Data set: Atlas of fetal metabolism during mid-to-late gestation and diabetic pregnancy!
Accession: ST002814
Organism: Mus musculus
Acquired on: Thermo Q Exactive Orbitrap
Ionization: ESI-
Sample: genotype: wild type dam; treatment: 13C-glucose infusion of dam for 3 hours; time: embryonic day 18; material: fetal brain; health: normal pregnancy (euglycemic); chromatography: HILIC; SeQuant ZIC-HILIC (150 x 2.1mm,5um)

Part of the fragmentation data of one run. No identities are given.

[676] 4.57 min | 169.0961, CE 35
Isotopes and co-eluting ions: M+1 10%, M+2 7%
m/z | height
---: | ---:
71.012 | 9
79.956 | 7
90.859 | 2
94.979 | 32
97.906 | 2
125.095 | 10
130.085 | 10
142.172 | 3
151.006 | 6
169.096 | 100

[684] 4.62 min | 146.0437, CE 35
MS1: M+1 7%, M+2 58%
m/z | height
---: | ---:
57.033 | 5
59.012 | 7
61.987 | 100
71.012 | 13
74.023 | 6
75.007 | 11
85.028 | 16
87.007 | 21
101.059 | 5
129.017 | 10

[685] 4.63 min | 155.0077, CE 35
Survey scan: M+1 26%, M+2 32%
m/z | height
---: | ---:
110.985 | 2
111.018 | 100
111.048 | 2
112.021 | 10

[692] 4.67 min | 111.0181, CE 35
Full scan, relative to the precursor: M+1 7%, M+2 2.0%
m/z | height
---: | ---:
55.017 | 1
71.012 | 1
83.012 | 7
96.021 | 1
111.018 | 100

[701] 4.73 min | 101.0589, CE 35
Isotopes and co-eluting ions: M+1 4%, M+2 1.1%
m/z | height
---: | ---:
54.894 | 1
56.994 | 93
57.033 | 2
60.991 | 52
61.987 | 7
63.998 | 1
66.050 | 1
73.028 | 6
99.041 | 3
101.059 | 100

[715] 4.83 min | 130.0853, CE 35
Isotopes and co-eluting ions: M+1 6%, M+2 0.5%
m/z | height
---: | ---:
130.041 | 4
130.085 | 100
130.123 | 2

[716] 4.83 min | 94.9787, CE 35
m/z | height
---: | ---:
76.968 | 100
77.968 | 1
94.979 | 73

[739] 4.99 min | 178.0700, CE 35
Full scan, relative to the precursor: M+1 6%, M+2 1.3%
m/z | height
---: | ---:
59.984 | 2
60.991 | 100
116.070 | 6

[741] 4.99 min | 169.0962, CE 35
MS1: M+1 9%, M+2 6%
m/z | height
---: | ---:
71.012 | 8
81.951 | 2
94.979 | 4
125.095 | 6
140.070 | 2
169.096 | 100

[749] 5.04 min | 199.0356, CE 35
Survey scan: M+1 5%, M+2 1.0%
m/z | height
---: | ---:
58.992 | 5
62.962 | 99
68.994 | 6
78.957 | 2
80.973 | 26
128.995 | 23
146.985 | 4
199.036 | 100

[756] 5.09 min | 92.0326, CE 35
m/z | height
---: | ---:
73.010 | 4
74.022 | 3
74.989 | 1
90.017 | 1
92.033 | 100

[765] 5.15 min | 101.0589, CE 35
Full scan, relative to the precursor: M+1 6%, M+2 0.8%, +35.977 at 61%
m/z | height
---: | ---:
56.994 | 84
60.991 | 52
67.920 | 2
71.065 | 2
73.028 | 4
73.039 | 2
99.041 | 4
101.059 | 100

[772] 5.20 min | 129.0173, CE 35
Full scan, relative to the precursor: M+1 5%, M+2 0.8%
m/z | height
---: | ---:
55.017 | 2
57.033 | 41
58.992 | 20
67.017 | 100
68.994 | 21
71.012 | 4
83.012 | 4
85.028 | 18
99.007 | 5
129.017 | 8

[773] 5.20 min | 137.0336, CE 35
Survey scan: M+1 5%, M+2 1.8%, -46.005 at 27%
m/z | height
---: | ---:
52.025 | 1
66.033 | 4
80.963 | 3
93.019 | 2
93.044 | 100
93.067 | 2
94.047 | 4
94.979 | 5
111.935 | 7
137.033 | 19

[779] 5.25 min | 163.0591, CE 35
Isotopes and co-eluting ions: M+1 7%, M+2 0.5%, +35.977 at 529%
m/z | height
---: | ---:
59.012 | 8
71.012 | 32
73.028 | 6
83.012 | 14
85.028 | 16
89.023 | 8
101.022 | 100
113.022 | 35
131.032 | 8
163.059 | 53

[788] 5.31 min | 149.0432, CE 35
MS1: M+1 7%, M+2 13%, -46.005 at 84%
m/z | height
---: | ---:
52.986 | 5
85.874 | 7
108.018 | 100
126.029 | 11
131.894 | 8
136.014 | 12

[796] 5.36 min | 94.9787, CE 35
m/z | height
---: | ---:
76.968 | 100
94.979 | 70

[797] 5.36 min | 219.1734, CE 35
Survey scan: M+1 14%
m/z | height
---: | ---:
144.043 | 1
219.174 | 100

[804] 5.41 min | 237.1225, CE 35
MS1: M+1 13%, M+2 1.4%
m/z | height
---: | ---:
150.127 | 2
166.052 | 40
193.133 | 14
237.123 | 100

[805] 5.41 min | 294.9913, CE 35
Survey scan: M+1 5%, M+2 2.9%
m/z | height
---: | ---:
83.012 | 14
111.007 | 100
120.975 | 47
129.017 | 21
138.985 | 79
144.994 | 14
155.014 | 94
166.052 | 5
188.984 | 31
232.991 | 43

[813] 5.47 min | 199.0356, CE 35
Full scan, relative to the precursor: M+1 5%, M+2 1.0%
m/z | height
---: | ---:
58.992 | 4
62.962 | 100
68.994 | 5
78.957 | 1
80.973 | 28
128.995 | 19
146.985 | 3
199.036 | 100

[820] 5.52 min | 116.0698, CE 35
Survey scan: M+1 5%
m/z | height
---: | ---:
59.012 | 5
60.991 | 1
71.012 | 1
72.991 | 1
73.028 | 1
116.070 | 100

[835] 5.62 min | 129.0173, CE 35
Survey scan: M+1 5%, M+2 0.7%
m/z | height
---: | ---:
57.033 | 48
58.992 | 16
67.017 | 100
68.994 | 9
83.012 | 4
85.028 | 20
129.017 | 10

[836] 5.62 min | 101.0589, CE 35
m/z | height
---: | ---:
56.994 | 96
60.991 | 54
65.991 | 2
71.012 | 2
73.028 | 5
85.906 | 2
89.939 | 1
99.041 | 5
101.059 | 100

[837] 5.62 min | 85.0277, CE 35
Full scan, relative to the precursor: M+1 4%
m/z | height
---: | ---:
55.017 | 13
57.033 | 27
71.012 | 25
85.028 | 100

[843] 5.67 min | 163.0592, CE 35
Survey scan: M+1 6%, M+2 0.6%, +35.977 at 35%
m/z | height
---: | ---:
59.012 | 7
71.012 | 35
73.028 | 7
83.012 | 16
85.028 | 16
89.023 | 6
101.022 | 100
113.023 | 35
131.033 | 7
163.059 | 55

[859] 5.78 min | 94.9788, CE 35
m/z | height
---: | ---:
76.968 | 100
94.979 | 69

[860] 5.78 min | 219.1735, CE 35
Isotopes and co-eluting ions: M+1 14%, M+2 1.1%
m/z | height
---: | ---:
114.055 | 1
219.174 | 100

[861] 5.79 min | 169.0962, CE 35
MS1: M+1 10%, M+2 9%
m/z | height
---: | ---:
50.987 | 3
66.033 | 5
67.045 | 5
71.012 | 9
99.043 | 5
125.095 | 8
126.053 | 4
139.047 | 4
152.053 | 6
169.096 | 100

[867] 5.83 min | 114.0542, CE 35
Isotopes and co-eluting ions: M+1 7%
m/z | height
---: | ---:
66.033 | 2
71.012 | 2
86.023 | 1
114.054 | 100

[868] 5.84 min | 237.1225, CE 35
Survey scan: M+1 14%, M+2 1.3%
m/z | height
---: | ---:
51.080 | 1
59.012 | 1
61.987 | 5
66.903 | 1
79.955 | 2
114.054 | 3
166.052 | 54
193.133 | 15
237.123 | 100

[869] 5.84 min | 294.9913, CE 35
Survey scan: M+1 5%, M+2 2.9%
m/z | height
---: | ---:
83.012 | 23
111.007 | 97
120.975 | 49
129.017 | 25
138.986 | 88
144.994 | 20
155.014 | 100
188.984 | 46
189.000 | 9
232.991 | 50

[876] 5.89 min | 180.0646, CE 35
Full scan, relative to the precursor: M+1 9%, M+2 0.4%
m/z | height
---: | ---:
72.007 | 32
74.023 | 3
93.033 | 23
107.048 | 2
119.048 | 63
134.059 | 2
136.074 | 2
163.038 | 100
164.041 | 2
180.065 | 91

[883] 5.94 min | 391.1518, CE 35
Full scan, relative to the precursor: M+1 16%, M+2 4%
m/z | height
---: | ---:
72.007 | 2
93.033 | 2
119.048 | 3
163.038 | 9
166.052 | 22
180.039 | 2
180.065 | 100
196.063 | 6
199.035 | 2
202.047 | 2

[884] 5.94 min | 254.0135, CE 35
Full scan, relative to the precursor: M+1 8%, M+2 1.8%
m/z | height
---: | ---:
61.987 | 100
79.956 | 2
80.963 | 2
136.005 | 3
138.021 | 2
162.022 | 3
166.053 | 3
178.016 | 4
182.011 | 2
192.031 | 4

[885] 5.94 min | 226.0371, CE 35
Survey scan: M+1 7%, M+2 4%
m/z | height
---: | ---:
79.955 | 9
80.963 | 11
110.059 | 2
112.986 | 1
124.005 | 5
136.005 | 4
166.016 | 100
166.077 | 1
196.026 | 3
226.036 | 4

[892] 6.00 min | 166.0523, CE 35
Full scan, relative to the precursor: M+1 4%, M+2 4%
m/z | height
---: | ---:
68.994 | 4
79.955 | 36
80.963 | 3
122.031 | 1
124.005 | 2
166.052 | 100

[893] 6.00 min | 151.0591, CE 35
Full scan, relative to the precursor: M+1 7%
m/z | height
---: | ---:
62.940 | 26
71.012 | 48
72.015 | 57
78.957 | 45
80.963 | 29
89.023 | 46
90.026 | 61
102.026 | 100

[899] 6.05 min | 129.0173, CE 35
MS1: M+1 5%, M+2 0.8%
m/z | height
---: | ---:
55.017 | 4
57.033 | 42
58.992 | 23
67.017 | 100
68.994 | 22
71.012 | 5
83.012 | 7
85.028 | 21
111.007 | 3
129.017 | 7

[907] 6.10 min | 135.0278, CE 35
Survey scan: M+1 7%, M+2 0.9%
m/z | height
---: | ---:
59.012 | 5
71.012 | 3
72.991 | 16
75.007 | 100
76.010 | 2
87.007 | 1
89.023 | 4
117.017 | 9
135.028 | 73

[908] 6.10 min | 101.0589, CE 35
m/z | height
---: | ---:
56.994 | 89
57.033 | 2
60.991 | 53
71.012 | 3
73.028 | 6
91.076 | 2
99.041 | 4
101.059 | 100

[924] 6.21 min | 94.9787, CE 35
m/z | height
---: | ---:
76.968 | 100
94.979 | 65

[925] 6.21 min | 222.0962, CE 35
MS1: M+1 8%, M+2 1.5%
m/z | height
---: | ---:
57.033 | 9
59.012 | 11
59.984 | 12
60.991 | 100
71.012 | 13
73.028 | 40
83.012 | 4
87.007 | 8
101.022 | 33
130.049 | 12

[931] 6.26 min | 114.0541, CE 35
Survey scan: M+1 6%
m/z | height
---: | ---:
66.033 | 2
71.012 | 4
86.023 | 1
114.054 | 100

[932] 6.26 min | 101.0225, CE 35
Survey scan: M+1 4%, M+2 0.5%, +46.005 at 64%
m/z | height
---: | ---:
56.994 | 100
57.033 | 6
60.991 | 56
71.012 | 6
73.028 | 6
78.905 | 2
99.041 | 5
101.023 | 5

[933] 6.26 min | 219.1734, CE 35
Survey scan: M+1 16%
m/z | height
---: | ---:
60.991 | 2
135.028 | 1
219.174 | 100

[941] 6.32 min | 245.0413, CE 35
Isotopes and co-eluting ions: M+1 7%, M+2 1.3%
m/z | height
---: | ---:
60.991 | 1
78.957 | 35
96.968 | 3
129.101 | 1
152.967 | 1
152.994 | 100
153.014 | 1
153.046 | 1
171.004 | 49
245.041 | 46

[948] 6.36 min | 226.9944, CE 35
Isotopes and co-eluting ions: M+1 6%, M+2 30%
m/z | height
---: | ---:
71.012 | 15
83.012 | 9
85.028 | 8
99.007 | 11
111.007 | 37
112.986 | 100
129.017 | 11
142.997 | 9
165.101 | 5
173.007 | 10

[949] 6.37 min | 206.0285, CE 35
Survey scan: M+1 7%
m/z | height
---: | ---:
60.991 | 8
74.023 | 3
75.007 | 1
79.955 | 1
87.980 | 2
88.002 | 100
88.023 | 2
88.027 | 1
134.043 | 1
166.052 | 19

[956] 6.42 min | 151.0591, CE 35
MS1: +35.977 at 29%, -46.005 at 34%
m/z | height
---: | ---:
71.012 | 27
78.957 | 100
96.968 | 26
122.036 | 29
130.172 | 23

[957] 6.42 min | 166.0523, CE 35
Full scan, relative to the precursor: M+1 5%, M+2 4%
m/z | height
---: | ---:
68.994 | 6
69.007 | 1
75.007 | 1
76.010 | 1
79.955 | 36
80.963 | 3
96.018 | 2
124.013 | 17
142.024 | 1
166.052 | 100

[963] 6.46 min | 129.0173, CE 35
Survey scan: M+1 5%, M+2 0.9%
m/z | height
---: | ---:
57.033 | 41
58.992 | 38
67.017 | 100
68.994 | 36
71.012 | 6
83.012 | 9
85.028 | 39
94.915 | 2
122.923 | 2
129.017 | 10

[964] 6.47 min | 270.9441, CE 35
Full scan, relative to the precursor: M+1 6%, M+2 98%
m/z | height
---: | ---:
78.917 | 100
135.028 | 1

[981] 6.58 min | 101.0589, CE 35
m/z | height
---: | ---:
56.994 | 69
57.033 | 3
60.991 | 37
63.929 | 1
71.012 | 2
73.028 | 5
74.023 | 2
99.041 | 4
101.059 | 100

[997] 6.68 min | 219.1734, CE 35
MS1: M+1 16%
m/z | height
---: | ---:
181.070 | 1
219.174 | 100

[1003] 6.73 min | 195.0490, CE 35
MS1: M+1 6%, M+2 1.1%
m/z | height
---: | ---:
59.012 | 12
71.012 | 10
72.991 | 8
75.007 | 100
87.007 | 11
89.023 | 17
129.017 | 23
160.840 | 8
177.038 | 26
195.049 | 70

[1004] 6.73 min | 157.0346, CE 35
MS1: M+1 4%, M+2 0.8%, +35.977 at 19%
m/z | height
---: | ---:
59.023 | 3
71.023 | 8
97.002 | 100
97.028 | 2
98.006 | 2
113.059 | 4
114.029 | 79
118.049 | 2
140.008 | 5
157.035 | 6

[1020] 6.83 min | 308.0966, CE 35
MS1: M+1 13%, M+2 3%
m/z | height
---: | ---:
59.012 | 1
86.984 | 2
87.007 | 100
87.027 | 2
98.059 | 16
100.039 | 2
101.022 | 2
119.033 | 1
126.054 | 2
170.044 | 12

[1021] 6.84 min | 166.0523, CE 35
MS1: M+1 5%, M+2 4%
m/z | height
---: | ---:
68.994 | 6
75.007 | 1
76.010 | 1
79.955 | 37
80.963 | 3
122.031 | 1
124.013 | 1
166.052 | 100

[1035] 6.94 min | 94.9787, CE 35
m/z | height
---: | ---:
76.968 | 100
94.979 | 65

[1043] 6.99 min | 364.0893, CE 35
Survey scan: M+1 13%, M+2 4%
m/z | height
---: | ---:
79.955 | 3
123.971 | 1
124.005 | 100
124.045 | 1

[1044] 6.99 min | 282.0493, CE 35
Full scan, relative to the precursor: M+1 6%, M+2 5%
m/z | height
---: | ---:
79.955 | 7
123.969 | 2
124.005 | 100
124.047 | 1

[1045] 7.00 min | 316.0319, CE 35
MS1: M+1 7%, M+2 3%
m/z | height
---: | ---:
79.955 | 5
123.969 | 2
124.005 | 100

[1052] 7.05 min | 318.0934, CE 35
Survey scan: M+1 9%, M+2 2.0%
m/z | height
---: | ---:
60.991 | 22
78.957 | 47
96.968 | 9
124.999 | 36
126.001 | 6
152.994 | 26
171.004 | 100
182.057 | 11
197.020 | 25
226.047 | 10

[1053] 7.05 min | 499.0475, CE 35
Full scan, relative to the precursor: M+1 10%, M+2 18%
m/z | height
---: | ---:
79.955 | 1
124.005 | 100
124.041 | 2
249.020 | 2

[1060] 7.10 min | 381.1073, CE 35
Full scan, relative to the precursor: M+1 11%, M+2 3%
m/z | height
---: | ---:
79.955 | 4
124.005 | 100
124.041 | 2

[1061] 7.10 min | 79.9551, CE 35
m/z | height
---: | ---:
79.934 | 1
79.956 | 100

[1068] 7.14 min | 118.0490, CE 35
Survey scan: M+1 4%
m/z | height
---: | ---:
59.012 | 1
71.012 | 3
72.007 | 98
73.011 | 2
74.023 | 100
75.026 | 2
118.049 | 40

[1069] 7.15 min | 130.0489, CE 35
m/z | height
---: | ---:
84.044 | 1
88.039 | 100
88.061 | 2
89.042 | 2
128.033 | 7
130.049 | 19

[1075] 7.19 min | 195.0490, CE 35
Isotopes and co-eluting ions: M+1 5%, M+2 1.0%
m/z | height
---: | ---:
59.012 | 11
71.012 | 8
72.991 | 8
75.007 | 100
87.007 | 12
89.023 | 17
99.007 | 7
129.017 | 26
177.038 | 26
195.049 | 73

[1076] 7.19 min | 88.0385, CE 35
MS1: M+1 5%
m/z | height
---: | ---:
88.039 | 100
88.060 | 2

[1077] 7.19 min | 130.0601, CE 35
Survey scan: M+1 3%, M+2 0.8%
m/z | height
---: | ---:
88.017 | 2
88.039 | 100
88.063 | 1
89.042 | 2
128.033 | 3

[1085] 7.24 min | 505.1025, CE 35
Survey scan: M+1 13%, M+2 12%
m/z | height
---: | ---:
79.955 | 1
123.968 | 2
124.005 | 100
124.038 | 1

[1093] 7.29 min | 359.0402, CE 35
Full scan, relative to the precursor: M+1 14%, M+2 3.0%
m/z | height
---: | ---:
83.012 | 12
95.012 | 21
111.007 | 8
113.023 | 5
115.002 | 7
139.002 | 22
139.018 | 5
157.012 | 8
175.023 | 15
201.019 | 100

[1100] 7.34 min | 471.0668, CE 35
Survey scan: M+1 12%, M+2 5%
m/z | height
---: | ---:
78.957 | 100
96.968 | 34
124.005 | 11
134.045 | 8
138.978 | 2
150.978 | 5
192.989 | 3
210.999 | 7
346.054 | 40

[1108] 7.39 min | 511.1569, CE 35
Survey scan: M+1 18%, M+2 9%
m/z | height
---: | ---:
79.955 | 1
123.969 | 2
124.005 | 100

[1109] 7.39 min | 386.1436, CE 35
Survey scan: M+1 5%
m/z | height
---: | ---:
79.955 | 2
87.007 | 2
115.002 | 1
123.964 | 1
124.005 | 100
124.042 | 2
129.017 | 1
175.023 | 1

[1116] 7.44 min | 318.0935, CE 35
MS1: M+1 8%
m/z | height
---: | ---:
60.991 | 25
78.957 | 51
96.968 | 10
124.999 | 36
152.994 | 29
171.004 | 100
181.025 | 7
182.057 | 12
197.020 | 26
226.047 | 11

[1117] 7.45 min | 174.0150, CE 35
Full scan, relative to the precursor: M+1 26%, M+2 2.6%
m/z | height
---: | ---:
59.012 | 12
71.012 | 32
72.991 | 3
73.028 | 3
85.028 | 3
87.007 | 49
112.986 | 3
114.967 | 2
115.002 | 100
115.032 | 1

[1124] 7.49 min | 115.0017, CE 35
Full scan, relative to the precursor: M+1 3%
m/z | height
---: | ---:
59.012 | 6
71.012 | 9
71.048 | 1
72.991 | 3
86.985 | 2
87.007 | 100
88.010 | 1
115.002 | 3

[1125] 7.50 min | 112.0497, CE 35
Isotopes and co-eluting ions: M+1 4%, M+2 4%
m/z | height
---: | ---:
68.994 | 2
69.008 | 1
72.991 | 1
84.015 | 1
85.028 | 1
96.007 | 1
96.018 | 3
97.026 | 3
112.050 | 100

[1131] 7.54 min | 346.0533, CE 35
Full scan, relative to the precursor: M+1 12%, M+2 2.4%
m/z | height
---: | ---:
78.957 | 100
78.978 | 1
96.968 | 35
134.045 | 15
138.978 | 2
150.978 | 5
192.989 | 2
210.999 | 2
346.054 | 4

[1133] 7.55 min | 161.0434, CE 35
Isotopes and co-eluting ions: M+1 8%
m/z | height
---: | ---:
58.036 | 15
59.040 | 18
96.964 | 12
100.047 | 27
101.022 | 12
101.050 | 49
103.002 | 10
103.029 | 15
124.005 | 100
152.970 | 11

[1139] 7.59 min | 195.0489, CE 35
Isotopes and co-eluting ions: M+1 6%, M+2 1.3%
m/z | height
---: | ---:
59.012 | 9
71.012 | 10
72.991 | 6
75.007 | 100
87.007 | 15
89.023 | 7
99.007 | 19
129.017 | 49
159.028 | 23
195.049 | 68

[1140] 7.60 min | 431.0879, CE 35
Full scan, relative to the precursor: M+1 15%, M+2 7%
m/z | height
---: | ---:
74.023 | 7
124.005 | 100
128.033 | 26
143.044 | 44
160.005 | 11
179.044 | 11
210.086 | 12
254.077 | 9
272.087 | 7
306.074 | 6

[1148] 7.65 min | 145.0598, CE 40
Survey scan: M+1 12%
m/z | height
---: | ---:
59.012 | 4
75.007 | 2
86.050 | 3
102.054 | 10
103.057 | 100
104.061 | 20
111.046 | 3
129.037 | 32
129.056 | 10
130.040 | 29

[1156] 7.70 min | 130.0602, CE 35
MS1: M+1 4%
m/z | height
---: | ---:
70.028 | 2
88.039 | 100
88.060 | 2
89.042 | 2
95.023 | 1
113.034 | 4
114.018 | 6

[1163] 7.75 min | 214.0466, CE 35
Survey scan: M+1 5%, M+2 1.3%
m/z | height
---: | ---:
78.957 | 61
139.987 | 1
140.010 | 100
140.053 | 2
152.994 | 25
171.004 | 3
214.047 | 39

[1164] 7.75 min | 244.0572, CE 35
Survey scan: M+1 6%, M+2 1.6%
m/z | height
---: | ---:
60.991 | 65
78.957 | 100
78.977 | 2
95.960 | 29
96.968 | 72
96.995 | 1
122.983 | 26
123.991 | 1
138.978 | 3
152.010 | 20

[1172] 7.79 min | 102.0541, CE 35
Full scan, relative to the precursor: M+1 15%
m/z | height
---: | ---:
84.043 | 9
85.047 | 1
102.054 | 100

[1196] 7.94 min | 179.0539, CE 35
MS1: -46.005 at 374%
m/z | height
---: | ---:
71.012 | 64
87.007 | 100
89.023 | 37
90.922 | 37
91.049 | 70
93.953 | 38
108.932 | 43
158.985 | 45
179.056 | 56

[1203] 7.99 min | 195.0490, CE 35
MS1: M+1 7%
m/z | height
---: | ---:
71.012 | 14
72.992 | 9
75.007 | 100
87.007 | 17
89.023 | 8
99.007 | 14
129.017 | 51
159.027 | 17
177.040 | 7
195.049 | 72

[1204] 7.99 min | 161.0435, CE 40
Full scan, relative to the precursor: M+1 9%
m/z | height
---: | ---:
57.033 | 57
59.012 | 20
60.991 | 3
71.049 | 4
99.043 | 100
100.046 | 5
101.022 | 29
117.054 | 3
143.033 | 5
161.044 | 16

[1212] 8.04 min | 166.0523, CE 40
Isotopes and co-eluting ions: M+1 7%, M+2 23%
m/z | height
---: | ---:
68.994 | 17
78.957 | 2
79.935 | 1
79.956 | 69
80.963 | 5
95.960 | 1
96.968 | 1
124.005 | 26
149.001 | 2
166.052 | 100

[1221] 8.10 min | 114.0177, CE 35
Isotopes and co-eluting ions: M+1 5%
m/z | height
---: | ---:
70.028 | 6
71.012 | 100
72.007 | 29
96.991 | 1
114.018 | 10

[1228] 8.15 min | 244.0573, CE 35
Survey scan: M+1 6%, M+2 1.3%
m/z | height
---: | ---:
60.991 | 57
78.957 | 100
95.960 | 30
96.968 | 70
122.983 | 27
138.978 | 4
152.010 | 21

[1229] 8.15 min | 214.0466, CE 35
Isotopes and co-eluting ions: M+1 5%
m/z | height
---: | ---:
78.957 | 60
96.968 | 1
139.964 | 1
140.010 | 100
140.033 | 1
152.994 | 26
171.004 | 2
214.047 | 37

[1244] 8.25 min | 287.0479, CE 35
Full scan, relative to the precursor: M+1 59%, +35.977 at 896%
m/z | height
---: | ---:
88.038 | 18
113.944 | 6
115.002 | 12
132.028 | 100
172.009 | 8

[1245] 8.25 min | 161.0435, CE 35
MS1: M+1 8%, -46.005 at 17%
m/z | height
---: | ---:
63.005 | 23
75.007 | 66
78.958 | 19
96.964 | 100
124.005 | 27

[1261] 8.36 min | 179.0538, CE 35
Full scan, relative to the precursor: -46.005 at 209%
m/z | height
---: | ---:
71.012 | 55
81.041 | 30
85.028 | 33
87.007 | 65
89.023 | 52
108.932 | 100
139.839 | 29
161.044 | 47
179.055 | 87

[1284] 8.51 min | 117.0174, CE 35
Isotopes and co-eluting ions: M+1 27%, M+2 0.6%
m/z | height
---: | ---:
73.028 | 100
74.031 | 11
99.007 | 10
100.010 | 1
117.017 | 22

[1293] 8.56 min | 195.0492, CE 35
m/z | height
---: | ---:
71.012 | 21
75.007 | 100
75.010 | 15
78.957 | 51
80.963 | 16
115.049 | 24
129.018 | 35
136.930 | 34
159.027 | 16
195.048 | 75

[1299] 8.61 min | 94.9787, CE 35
m/z | height
---: | ---:
76.968 | 100
94.979 | 73

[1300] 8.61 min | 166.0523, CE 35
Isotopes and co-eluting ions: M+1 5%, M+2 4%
m/z | height
---: | ---:
68.994 | 14
78.957 | 1
79.956 | 36
80.963 | 3
94.028 | 1
122.023 | 3
122.031 | 1
124.005 | 1
166.052 | 100

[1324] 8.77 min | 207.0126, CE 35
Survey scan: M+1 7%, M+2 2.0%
m/z | height
---: | ---:
59.012 | 1
71.012 | 1
72.991 | 3
75.007 | 35
88.986 | 2
89.023 | 8
117.018 | 3
134.989 | 1
135.028 | 100
135.073 | 1

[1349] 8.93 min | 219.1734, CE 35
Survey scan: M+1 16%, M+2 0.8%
m/z | height
---: | ---:
78.957 | 8
88.038 | 1
103.049 | 1
104.033 | 1
115.001 | 1
145.060 | 1
219.174 | 100

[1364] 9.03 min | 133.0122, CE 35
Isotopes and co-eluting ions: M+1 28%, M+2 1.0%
m/z | height
---: | ---:
71.012 | 46
72.015 | 5
72.991 | 9
89.023 | 9
114.970 | 2
115.002 | 100
115.037 | 1
116.005 | 15
133.012 | 39

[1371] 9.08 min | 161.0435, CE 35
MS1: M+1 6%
m/z | height
---: | ---:
72.991 | 12
75.007 | 21
78.957 | 7
96.964 | 25
99.007 | 24
101.022 | 28
105.017 | 12
117.017 | 18
135.943 | 42
145.012 | 100

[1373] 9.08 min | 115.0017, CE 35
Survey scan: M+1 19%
m/z | height
---: | ---:
64.046 | 2
71.012 | 100
71.049 | 4
72.015 | 9
72.019 | 2
72.900 | 2
115.002 | 10

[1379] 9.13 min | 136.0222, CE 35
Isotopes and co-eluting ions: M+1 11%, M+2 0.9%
m/z | height
---: | ---:
73.019 | 26
73.995 | 5
74.022 | 16
74.998 | 5
78.957 | 4
91.029 | 5
109.940 | 8
118.012 | 100
119.015 | 7
136.022 | 40

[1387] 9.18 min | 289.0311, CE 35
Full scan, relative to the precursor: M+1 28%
m/z | height
---: | ---:
78.957 | 18
87.007 | 5
96.943 | 2
96.968 | 100
101.023 | 1
129.018 | 1
138.978 | 5
198.999 | 5

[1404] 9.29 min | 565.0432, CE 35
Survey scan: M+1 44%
m/z | height
---: | ---:
78.957 | 100
96.968 | 60
111.018 | 11
158.923 | 18
210.999 | 17
241.010 | 24
272.955 | 18
280.021 | 10
323.026 | 49
384.982 | 9

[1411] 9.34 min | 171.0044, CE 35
m/z | height
---: | ---:
78.957 | 100
80.961 | 4
96.958 | 83
96.967 | 22
105.911 | 3
127.074 | 19
154.157 | 5

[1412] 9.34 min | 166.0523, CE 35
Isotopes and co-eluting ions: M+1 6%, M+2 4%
m/z | height
---: | ---:
68.994 | 14
78.957 | 1
79.956 | 36
80.963 | 3
122.031 | 1
166.052 | 100

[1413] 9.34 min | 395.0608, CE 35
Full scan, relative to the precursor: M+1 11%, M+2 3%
m/z | height
---: | ---:
88.986 | 3
125.023 | 3
187.040 | 28
205.051 | 42
263.056 | 2
296.867 | 3
297.150 | 2
305.066 | 2
322.080 | 1
323.077 | 100

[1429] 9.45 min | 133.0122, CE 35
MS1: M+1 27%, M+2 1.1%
m/z | height
---: | ---:
71.012 | 44
72.015 | 6
72.991 | 7
73.995 | 1
89.023 | 8
114.970 | 1
115.002 | 100
115.037 | 1
116.005 | 16
133.012 | 38

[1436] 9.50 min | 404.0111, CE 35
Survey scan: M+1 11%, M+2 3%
m/z | height
---: | ---:
78.957 | 6
79.955 | 6
80.963 | 1
106.979 | 4
111.018 | 2
124.005 | 100
124.042 | 1
152.000 | 91
158.923 | 6
195.990 | 12

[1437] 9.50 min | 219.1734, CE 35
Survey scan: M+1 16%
m/z | height
---: | ---:
78.957 | 1
219.174 | 100
